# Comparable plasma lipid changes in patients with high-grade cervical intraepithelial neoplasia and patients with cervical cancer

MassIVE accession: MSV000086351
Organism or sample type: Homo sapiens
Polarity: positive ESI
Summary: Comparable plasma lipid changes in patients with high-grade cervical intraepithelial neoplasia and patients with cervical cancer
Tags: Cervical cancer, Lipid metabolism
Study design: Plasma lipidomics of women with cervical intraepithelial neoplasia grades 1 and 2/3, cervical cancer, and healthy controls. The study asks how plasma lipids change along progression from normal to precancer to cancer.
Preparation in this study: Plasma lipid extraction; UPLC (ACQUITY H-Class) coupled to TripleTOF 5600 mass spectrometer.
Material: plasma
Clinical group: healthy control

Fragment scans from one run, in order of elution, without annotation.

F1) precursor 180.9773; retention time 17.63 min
mz,intensity
122.969,25
122.973,30
139.965,20
139.998,100
163.993,20
163.997,30
180.976,50
180.980,30

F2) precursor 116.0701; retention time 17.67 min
mz,intensity
72.085,6
74.099,100

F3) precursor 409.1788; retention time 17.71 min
mz,intensity
59.071,18
244.957,18
350.977,18
351.176,27
392.285,18
409.175,82
409.181,100

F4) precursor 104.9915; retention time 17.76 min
mz,intensity
51.029,3
51.034,3
62.997,3
77.037,7
77.041,7
87.045,3
88.019,3
104.990,62
104.993,100

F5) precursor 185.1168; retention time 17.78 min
mz,intensity
84.077,20
100.116,13
142.966,13
166.965,13
167.969,13
185.117,100

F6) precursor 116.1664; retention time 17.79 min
mz,intensity
72.083,5
74.098,100

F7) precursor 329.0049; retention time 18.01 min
mz,intensity
98.984,22
174.988,26
174.992,26
174.999,15
176.986,11
252.987,15
252.996,33
253.001,37
329.003,100
329.008,85

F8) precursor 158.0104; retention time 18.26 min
mz,intensity
54.990,6
98.976,94
98.980,44
158.010,100
158.013,85

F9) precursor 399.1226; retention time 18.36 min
mz,intensity
57.078,4
59.060,7
59.065,7
59.070,7
213.057,11
399.121,100

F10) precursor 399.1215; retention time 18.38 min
mz,intensity
59.063,14
234.926,4
254.096,4
263.910,4
282.140,4
399.118,68
399.124,100

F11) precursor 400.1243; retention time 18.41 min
mz,intensity
59.066,13
74.096,9
342.252,9
355.167,9
383.257,13
400.121,100

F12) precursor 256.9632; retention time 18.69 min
mz,intensity
173.128,9
196.917,9
212.923,9
215.137,9
240.150,19
256.960,100
256.965,62

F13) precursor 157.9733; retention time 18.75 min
mz,intensity
54.990,8
97.988,8
98.976,100
139.997,5
140.000,5
157.974,11

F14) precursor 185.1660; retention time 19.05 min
mz,intensity
57.044,16
84.077,33
125.030,51
126.095,33
144.002,33
144.044,33
185.165,100
185.169,84

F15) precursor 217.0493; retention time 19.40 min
mz,intensity
54.992,5
98.973,20
98.977,15
98.981,15
129.129,10
157.031,10
158.004,25
158.008,35
158.011,100
217.050,45
